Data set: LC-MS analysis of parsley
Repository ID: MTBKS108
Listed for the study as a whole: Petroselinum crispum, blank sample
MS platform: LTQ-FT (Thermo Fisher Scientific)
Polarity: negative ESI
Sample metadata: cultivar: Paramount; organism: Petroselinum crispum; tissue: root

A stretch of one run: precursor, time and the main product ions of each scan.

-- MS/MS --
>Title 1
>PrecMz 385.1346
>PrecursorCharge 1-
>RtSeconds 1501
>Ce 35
# mass	rel. int.
339.173	100

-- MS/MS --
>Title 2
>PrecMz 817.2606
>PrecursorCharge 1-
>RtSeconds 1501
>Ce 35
# mass	rel. int.
477.038	100
506.985	8
562.458	8
604.421	24
613.348	5
636.118	15
647.037	18
666.225	24
705.436	7
771.027	8
774.339	20
780.753	12
787.289	14
798.348	33

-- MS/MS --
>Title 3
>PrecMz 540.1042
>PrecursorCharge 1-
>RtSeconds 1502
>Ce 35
# mass	rel. int.
196.940	7
254.177	11
290.079	5
323.215	15
341.200	23
375.169	32
383.181	11
395.251	5
411.220	28
426.403	5
439.286	6
452.235	38
460.188	7
470.237	89
478.248	5
486.185	17
504.283	57
522.192	100

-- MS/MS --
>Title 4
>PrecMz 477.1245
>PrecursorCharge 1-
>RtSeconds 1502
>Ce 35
# mass	rel. int.
139.063	5
156.975	17
158.905	5
160.961	21
175.037	18
201.032	11
216.995	22
259.096	6
277.154	38
287.194	10
301.068	7
319.131	24
337.235	100
383.062	6
417.183	23
427.275	10
445.169	9
459.180	57

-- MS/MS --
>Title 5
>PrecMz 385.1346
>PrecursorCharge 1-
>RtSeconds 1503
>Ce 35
# mass	rel. int.
339.208	100

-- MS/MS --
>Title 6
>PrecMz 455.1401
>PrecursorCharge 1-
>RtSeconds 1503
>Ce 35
# mass	rel. int.
339.204	100
409.122	13

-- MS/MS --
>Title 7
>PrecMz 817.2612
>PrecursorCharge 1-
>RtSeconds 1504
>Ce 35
# mass	rel. int.
397.211	58
421.080	19
457.051	6
477.154	100
555.386	9
596.397	30
655.189	15
798.348	58
799.243	8

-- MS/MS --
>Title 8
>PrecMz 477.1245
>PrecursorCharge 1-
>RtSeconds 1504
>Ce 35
# mass	rel. int.
157.048	23
161.016	11
172.999	9
175.037	26
216.991	30
259.097	11
277.112	39
287.148	12
301.138	31
319.160	51
337.118	94
383.192	9
384.136	9
417.322	22
427.270	10
445.251	19
458.197	11
459.169	100

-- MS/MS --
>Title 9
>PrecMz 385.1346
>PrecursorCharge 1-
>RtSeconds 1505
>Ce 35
# mass	rel. int.
339.166	100

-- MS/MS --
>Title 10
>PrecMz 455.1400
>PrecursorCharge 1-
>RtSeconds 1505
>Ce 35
# mass	rel. int.
339.200	100
409.173	20

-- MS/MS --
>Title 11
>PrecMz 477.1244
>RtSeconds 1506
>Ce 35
# mass	rel. int.
157.057	16
161.056	9
175.014	17
217.079	21
275.276	7
277.100	44
287.189	14
301.101	19
319.144	29
337.207	100
383.074	11
385.212	7
395.032	9
415.280	8
417.160	19
427.185	7
445.287	7
459.290	50

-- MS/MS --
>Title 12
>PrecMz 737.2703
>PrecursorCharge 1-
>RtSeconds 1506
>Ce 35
# mass	rel. int.
397.255	100
536.081	6

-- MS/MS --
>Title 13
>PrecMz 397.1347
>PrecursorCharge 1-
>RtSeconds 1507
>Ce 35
# mass	rel. int.
113.073	19
129.044	8
157.011	16
160.931	18
175.086	30
221.195	83
261.138	10
279.157	18
321.192	20
335.247	34
337.210	58
361.156	9
365.271	5
379.212	100

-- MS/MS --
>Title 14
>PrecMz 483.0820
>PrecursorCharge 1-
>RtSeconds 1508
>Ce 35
# mass	rel. int.
196.967	9
232.955	7
267.145	5
284.130	12
323.279	5
351.258	4
354.116	9
359.311	19
369.242	58
395.202	7
403.145	30
413.192	71
421.284	6
439.123	100
447.243	6
465.123	20

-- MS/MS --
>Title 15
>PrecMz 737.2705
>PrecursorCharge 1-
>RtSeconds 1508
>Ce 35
# mass	rel. int.
397.303	100
641.184	5

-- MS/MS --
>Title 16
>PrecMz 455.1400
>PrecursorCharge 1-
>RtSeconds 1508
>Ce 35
# mass	rel. int.
339.245	100
363.125	4
409.241	35
411.098	9

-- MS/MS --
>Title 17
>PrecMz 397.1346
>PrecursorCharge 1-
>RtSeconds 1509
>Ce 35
# mass	rel. int.
113.005	23
128.948	7
130.911	4
139.053	7
156.969	24
161.005	25
175.055	41
221.080	88
279.040	4
291.178	5
317.205	9
321.227	8
335.227	33
337.086	86
353.383	4
361.096	12
379.258	100

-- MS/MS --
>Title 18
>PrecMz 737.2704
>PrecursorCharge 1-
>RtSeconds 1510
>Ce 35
# mass	rel. int.
397.262	100
614.281	8
719.276	6

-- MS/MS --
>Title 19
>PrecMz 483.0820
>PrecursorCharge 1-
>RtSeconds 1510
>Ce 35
# mass	rel. int.
197.088	10
233.142	5
267.111	6
284.116	11
323.252	7
325.219	5
351.132	5
354.053	8
359.236	22
369.241	71
395.203	9
403.105	33
413.222	72
421.113	6
438.315	6
439.260	100
447.252	5
465.158	20

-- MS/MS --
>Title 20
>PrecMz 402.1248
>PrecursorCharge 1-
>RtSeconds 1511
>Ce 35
# mass	rel. int.
181.828	10
220.103	16
228.147	16
232.078	52
246.842	11
286.193	28
304.308	13
340.242	47
343.030	19
356.095	54
357.675	100
359.933	6
366.222	6
370.233	32
372.211	40
383.302	7
384.107	34
387.060	6

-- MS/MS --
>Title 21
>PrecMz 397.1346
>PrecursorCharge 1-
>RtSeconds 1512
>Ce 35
# mass	rel. int.
112.969	23
114.960	11
128.894	7
142.912	6
156.882	24
160.981	33
163.176	4
174.981	36
192.965	8
221.191	100
261.219	7
279.055	15
317.262	9
321.226	6
335.180	30
337.178	70
361.290	14
379.254	98

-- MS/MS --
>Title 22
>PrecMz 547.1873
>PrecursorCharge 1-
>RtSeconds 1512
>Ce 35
# mass	rel. int.
501.341	100

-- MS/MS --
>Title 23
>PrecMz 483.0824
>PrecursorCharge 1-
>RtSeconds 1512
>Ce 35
# mass	rel. int.
196.989	13
233.110	8
267.026	4
284.172	11
323.134	6
325.157	5
351.236	4
354.182	9
359.218	21
369.205	57
395.233	8
397.330	4
403.168	29
413.241	74
438.233	6
439.148	100
447.177	5
465.156	18

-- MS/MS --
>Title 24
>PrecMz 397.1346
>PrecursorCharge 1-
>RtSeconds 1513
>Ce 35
# mass	rel. int.
112.977	25
157.016	21
160.908	23
162.090	10
168.016	11
174.981	34
176.019	17
221.176	74
222.079	37
236.114	52
261.105	9
335.176	18
336.140	14
337.196	49
338.133	35
354.047	9
379.255	65
380.306	100

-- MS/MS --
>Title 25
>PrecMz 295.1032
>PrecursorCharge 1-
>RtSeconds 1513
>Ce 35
# mass	rel. int.
86.969	4
88.937	77
99.011	6
100.890	72
113.025	74
115.063	4
119.021	100
125.076	12
131.009	32
132.840	19
142.953	74
148.885	11
160.968	20
178.881	32
181.123	30
249.206	7
250.970	9

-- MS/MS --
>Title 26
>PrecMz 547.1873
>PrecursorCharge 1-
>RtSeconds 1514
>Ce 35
# mass	rel. int.
501.353	100

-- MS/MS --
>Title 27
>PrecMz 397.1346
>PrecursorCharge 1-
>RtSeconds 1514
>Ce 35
# mass	rel. int.
112.996	18
113.958	6
157.011	18
157.987	10
161.023	18
162.140	7
175.004	28
176.096	18
221.124	67
222.060	60
236.089	49
280.245	10
336.321	33
337.162	20
338.183	57
362.242	7
379.185	38
380.269	100

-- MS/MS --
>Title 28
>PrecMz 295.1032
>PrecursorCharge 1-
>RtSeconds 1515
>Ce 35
# mass	rel. int.
88.867	43
94.986	6
112.992	100
114.951	4
118.898	88
125.025	6
130.988	23
133.023	16
142.923	64
148.978	12
160.949	17
179.095	28
181.053	13
206.962	7
248.930	21
251.138	4

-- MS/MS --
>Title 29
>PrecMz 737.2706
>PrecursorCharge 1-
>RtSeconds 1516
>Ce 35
# mass	rel. int.
363.932	20
397.290	66
398.274	36
455.267	10
487.972	19
501.489	9
517.001	22
532.062	15
606.225	6
607.469	100
622.436	9
640.514	12
691.889	20
693.963	11
715.972	30
720.316	14

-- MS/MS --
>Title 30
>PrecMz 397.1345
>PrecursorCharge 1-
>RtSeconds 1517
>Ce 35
# mass	rel. int.
112.991	19
129.015	13
156.996	21
160.978	32
174.137	9
174.947	56
176.007	9
221.068	100
222.075	35
236.095	14
335.199	24
336.291	26
337.149	52
338.231	29
361.144	9
362.218	10
379.223	82
380.247	64

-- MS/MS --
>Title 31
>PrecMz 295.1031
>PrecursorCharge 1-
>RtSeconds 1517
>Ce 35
# mass	rel. int.
86.997	12
88.925	49
94.911	6
100.963	50
112.907	80
114.994	5
118.935	100
125.020	5
130.868	29
133.062	30
143.091	42
148.896	9
160.989	15
179.007	29
180.999	10
249.053	8
251.274	5
277.142	14

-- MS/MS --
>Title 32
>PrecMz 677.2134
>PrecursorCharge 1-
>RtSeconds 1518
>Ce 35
# mass	rel. int.
207.227	5
339.187	56
369.281	13
501.240	57
571.421	4
610.811	5
617.308	7
641.237	6
659.330	100

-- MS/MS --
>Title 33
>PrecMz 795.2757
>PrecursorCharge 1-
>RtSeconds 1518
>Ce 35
# mass	rel. int.
397.201	100
501.659	5
545.208	4
635.235	5
764.771	6

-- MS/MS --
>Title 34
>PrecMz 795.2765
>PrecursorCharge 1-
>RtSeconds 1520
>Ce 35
# mass	rel. int.
226.031	12
397.309	100
455.050	6
512.602	4
663.433	5
776.752	8
777.670	8

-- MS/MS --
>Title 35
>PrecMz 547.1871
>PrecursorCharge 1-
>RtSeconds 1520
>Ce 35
# mass	rel. int.
502.326	100

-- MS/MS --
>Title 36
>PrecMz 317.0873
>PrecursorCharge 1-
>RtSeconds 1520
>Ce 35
# mass	rel. int.
161.035	4
271.126	100

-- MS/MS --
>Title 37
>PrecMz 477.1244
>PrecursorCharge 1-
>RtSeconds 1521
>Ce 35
# mass	rel. int.
139.046	8
156.950	20
175.109	10
180.945	7
217.091	31
258.986	8
277.068	49
277.915	8
287.048	8
301.145	26
319.125	32
337.176	100
338.197	21
396.236	21
415.248	9
417.160	18
445.376	11
459.334	36

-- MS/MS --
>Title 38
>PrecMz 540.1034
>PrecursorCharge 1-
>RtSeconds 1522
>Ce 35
# mass	rel. int.
254.117	11
272.214	7
323.187	10
323.931	6
341.206	32
375.235	35
382.793	8
411.190	28
426.367	6
439.179	10
442.180	6
452.164	41
460.302	8
465.188	10
470.312	90
486.122	16
504.261	59
522.176	100

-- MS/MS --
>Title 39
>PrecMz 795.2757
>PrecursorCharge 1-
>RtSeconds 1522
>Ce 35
# mass	rel. int.
397.233	100
477.157	7
649.429	9

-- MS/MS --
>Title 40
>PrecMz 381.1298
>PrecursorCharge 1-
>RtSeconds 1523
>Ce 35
# mass	rel. int.
201.057	12
243.159	7
261.108	100
273.148	6
363.229	26

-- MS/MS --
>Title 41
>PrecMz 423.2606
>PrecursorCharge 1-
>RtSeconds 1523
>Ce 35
# mass	rel. int.
132.865	7
136.869	23
191.143	8
211.108	66
227.959	7
255.085	11
261.080	98
293.133	9
294.896	12
308.364	100
308.971	7
333.218	13
336.089	23
337.332	20
365.895	14
377.239	10
379.139	18
405.097	84

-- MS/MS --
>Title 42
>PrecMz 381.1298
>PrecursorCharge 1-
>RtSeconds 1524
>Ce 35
# mass	rel. int.
201.119	10
243.116	10
261.080	100
273.170	7
363.243	27

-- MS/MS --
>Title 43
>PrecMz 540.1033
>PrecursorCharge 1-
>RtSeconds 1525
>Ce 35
# mass	rel. int.
197.109	8
254.218	14
323.194	11
341.153	27
375.227	32
383.295	15
395.198	8
411.124	36
426.352	13
439.239	7
442.090	7
452.254	47
460.218	8
465.294	8
470.276	97
486.236	21
504.202	70
522.126	100

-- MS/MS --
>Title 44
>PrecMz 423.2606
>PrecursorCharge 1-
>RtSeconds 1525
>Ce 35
# mass	rel. int.
157.105	35
173.036	36
211.214	35
261.012	100
273.119	29
285.156	17
307.143	17
308.361	96
333.114	15
335.147	49
336.219	82
351.057	23
357.369	14
375.428	21
377.196	49
379.091	82
405.131	31
406.265	23

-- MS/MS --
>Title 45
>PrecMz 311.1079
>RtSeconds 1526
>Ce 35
# mass	rel. int.
146.087	72
181.102	4
217.090	100
243.242	23
245.139	47
275.150	5

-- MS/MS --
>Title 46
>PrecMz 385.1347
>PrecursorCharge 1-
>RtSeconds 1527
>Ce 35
# mass	rel. int.
339.156	100

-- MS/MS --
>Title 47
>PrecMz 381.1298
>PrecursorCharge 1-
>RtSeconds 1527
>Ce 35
# mass	rel. int.
201.102	10
243.116	11
261.070	100
273.096	7
291.185	4
363.261	25

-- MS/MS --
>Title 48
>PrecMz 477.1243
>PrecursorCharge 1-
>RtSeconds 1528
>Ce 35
# mass	rel. int.
139.046	6
156.838	13
161.062	6
175.028	12
217.120	12
277.110	32
287.053	8
301.067	15
319.171	11
337.171	64
385.146	4
395.204	100
417.275	11
432.349	8
433.256	5
457.928	5
459.197	24

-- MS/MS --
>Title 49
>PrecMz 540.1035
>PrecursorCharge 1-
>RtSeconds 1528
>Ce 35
# mass	rel. int.
197.036	7
254.172	12
323.130	10
341.215	30
375.229	22
383.157	14
393.097	7
411.124	26
426.277	8
434.270	8
452.252	42
460.382	7
465.117	7
470.326	85
478.158	8
486.277	18
504.266	60
522.123	100

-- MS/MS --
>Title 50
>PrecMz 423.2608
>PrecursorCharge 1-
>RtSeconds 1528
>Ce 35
# mass	rel. int.
173.053	14
173.940	7
211.040	11
260.028	5
261.059	9
305.157	4
308.307	46
335.200	71
336.230	100
377.348	11
379.261	13
405.210	13

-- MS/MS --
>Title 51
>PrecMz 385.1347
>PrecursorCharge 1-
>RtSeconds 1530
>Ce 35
# mass	rel. int.
339.168	100

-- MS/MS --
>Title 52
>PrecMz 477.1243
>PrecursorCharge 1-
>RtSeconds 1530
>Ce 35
# mass	rel. int.
139.061	6
156.964	9
160.920	4
174.948	5
217.091	13
277.088	21
319.192	14
337.215	51
395.215	100
417.076	8
427.225	4
432.292	6
433.328	6
445.109	4
459.001	13

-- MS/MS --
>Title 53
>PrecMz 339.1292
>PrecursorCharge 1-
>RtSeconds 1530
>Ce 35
# mass	rel. int.
161.032	9
207.057	100

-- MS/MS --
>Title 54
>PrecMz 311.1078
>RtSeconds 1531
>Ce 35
# mass	rel. int.
145.031	6
145.991	73
217.090	100
239.154	5
243.215	22
245.150	48
265.113	5
275.111	5

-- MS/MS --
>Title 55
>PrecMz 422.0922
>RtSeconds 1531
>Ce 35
# mass	rel. int.
259.980	5
335.094	100

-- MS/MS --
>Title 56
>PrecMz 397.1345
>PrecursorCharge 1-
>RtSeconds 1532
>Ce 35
# mass	rel. int.
112.965	24
128.920	6
156.966	15
161.018	23
174.916	39
221.146	83
261.074	8
279.236	11
335.035	22
337.206	52
361.306	8
379.273	100

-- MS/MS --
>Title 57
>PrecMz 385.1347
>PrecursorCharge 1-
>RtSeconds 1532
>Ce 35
# mass	rel. int.
339.182	100

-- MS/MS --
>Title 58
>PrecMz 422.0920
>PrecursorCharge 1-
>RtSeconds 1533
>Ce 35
# mass	rel. int.
260.039	5
335.106	100

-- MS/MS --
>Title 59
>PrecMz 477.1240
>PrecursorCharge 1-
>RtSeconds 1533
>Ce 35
# mass	rel. int.
157.041	5
160.883	4
174.997	7
217.099	9
277.156	14
301.294	4
319.184	7
337.220	20
395.219	100
417.163	9
432.101	6
459.134	7

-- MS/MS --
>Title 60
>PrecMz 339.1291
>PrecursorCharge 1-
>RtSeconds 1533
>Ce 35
# mass	rel. int.
160.987	8
207.140	100
293.055	4
